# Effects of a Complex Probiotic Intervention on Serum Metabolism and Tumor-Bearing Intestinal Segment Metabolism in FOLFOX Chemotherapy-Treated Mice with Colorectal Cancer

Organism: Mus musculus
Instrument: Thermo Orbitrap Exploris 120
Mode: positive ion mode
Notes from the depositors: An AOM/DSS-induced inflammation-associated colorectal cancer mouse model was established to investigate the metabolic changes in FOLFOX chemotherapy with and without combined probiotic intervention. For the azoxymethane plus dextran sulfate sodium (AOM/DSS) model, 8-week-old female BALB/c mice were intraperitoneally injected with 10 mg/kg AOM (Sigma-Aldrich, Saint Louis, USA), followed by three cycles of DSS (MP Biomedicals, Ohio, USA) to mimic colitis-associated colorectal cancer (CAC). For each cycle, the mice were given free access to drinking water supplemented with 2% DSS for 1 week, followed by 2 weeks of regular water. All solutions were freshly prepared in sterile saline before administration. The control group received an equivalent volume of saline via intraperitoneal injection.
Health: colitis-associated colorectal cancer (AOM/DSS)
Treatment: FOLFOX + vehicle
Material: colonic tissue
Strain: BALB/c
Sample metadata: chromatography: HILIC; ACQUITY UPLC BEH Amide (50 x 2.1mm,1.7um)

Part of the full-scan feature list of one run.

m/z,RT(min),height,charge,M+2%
530.324,1.78,1.1e6,-,-
594.449,1.78,9.8e5,1,-
929.637,1.78,8.6e5,-,-
502.327,1.78,7.7e5,1,-
927.620,1.78,7.5e5,-,-
831.693,1.78,7.4e5,1,-
1001.586,1.78,6.7e5,1,-
1003.600,1.78,5.3e5,-,-
1017.560,1.78,4.9e5,-,-
436.305,1.78,4.6e5,-,-
909.545,1.78,4.4e5,-,-
376.223,1.78,4.3e5,-,-
112.058,1.78,3.7e5,-,-
925.516,1.78,3.3e5,-,-
503.359,1.78,3.3e5,-,-
661.527,1.78,3.2e5,-,-
275.048,1.78,3.0e5,-,-
543.326,1.78,2.9e5,-,-
112.050,1.80,2.5e6,-,-
384.274,1.80,1.9e6,-,-
902.572,1.80,1.7e6,1,-
592.433,1.80,1.4e6,1,-
518.300,1.80,1.3e6,-,-
996.633,1.80,1.3e6,1,48
627.534,1.80,7.0e5,1,-
228.098,1.80,6.9e5,-,-
362.174,1.80,6.4e5,-,-
829.678,1.80,6.3e5,1,-
887.564,1.80,5.8e5,1,-
602.416,1.80,5.0e5,-,-
995.635,1.80,5.0e5,-,-
900.557,1.80,3.0e5,-,-
330.263,1.80,2.8e5,-,-
131.081,1.80,2.7e5,-,-
625.519,1.80,2.6e5,-,-
600.402,1.81,2.7e6,1,-
555.306,1.81,2.5e5,-,-
1082.669,1.82,2.4e6,1,29
249.126,1.82,2.1e6,1,-
478.329,1.82,2.0e6,1,-
566.418,1.82,1.0e6,-,-
1049.117,1.82,9.0e5,1,-
1057.128,1.82,8.7e5,2,-
1040.102,1.82,4.1e5,2,-
1066.644,1.82,3.7e5,-,-
520.392,1.82,3.6e5,-,-
596.370,1.82,2.5e5,-,-
977.588,1.83,1.8e6,1,-
876.555,1.83,1.3e6,1,-
594.484,1.83,8.1e5,-,-
901.606,1.83,5.2e5,-,-
1069.546,1.83,4.5e5,-,-
598.386,1.83,4.4e5,-,-
967.604,1.83,4.2e5,-,-
401.276,1.83,3.4e5,-,-
116.514,1.83,2.3e5,-,-
576.402,1.84,2.5e6,1,-
592.469,1.84,1.8e6,1,-
574.385,1.84,1.7e6,1,-
450.298,1.84,8.2e5,-,-
274.183,1.84,7.7e5,-,-
564.401,1.84,5.9e5,-,-
316.223,1.84,5.8e5,-,-
276.199,1.84,5.2e5,-,-
745.588,1.84,4.7e5,-,-
105.955,1.84,3.3e5,-,-
570.354,1.85,2.6e6,1,-
460.280,1.85,2.4e6,1,-
476.254,1.85,1.9e6,1,-
970.615,1.85,1.2e6,-,-
975.570,1.85,1.1e6,1,-
875.586,1.85,1.0e6,-,-
840.575,1.85,8.2e5,1,-
747.604,1.85,6.1e5,-,-
987.676,1.85,5.5e5,-,-
1053.569,1.85,5.3e5,-,-
346.233,1.85,5.0e5,-,-
749.616,1.85,4.8e5,-,-
562.387,1.85,3.7e5,-,-
169.061,1.85,3.4e5,-,-
340.248,1.85,3.4e5,-,-
484.279,1.85,3.4e5,-,-
519.301,1.85,3.4e5,-,-
566.452,1.86,2.2e6,1,-
316.248,1.86,1.8e6,-,-
436.282,1.86,1.8e6,1,-
564.439,1.86,1.6e6,1,-
492.367,1.86,1.5e6,1,-
880.589,1.86,1.5e6,-,-
878.572,1.86,1.4e6,-,-
328.248,1.86,1.3e6,-,-
717.553,1.86,1.1e6,1,-
602.350,1.86,9.7e5,-,-
959.643,1.86,9.2e5,-,-
590.453,1.86,7.4e5,-,-
810.527,1.86,5.0e5,-,-
99.091,1.86,4.7e5,-,-
131.217,1.86,4.5e5,-,-
200.996,1.86,4.3e5,-,-
424.282,1.87,2.9e6,1,-
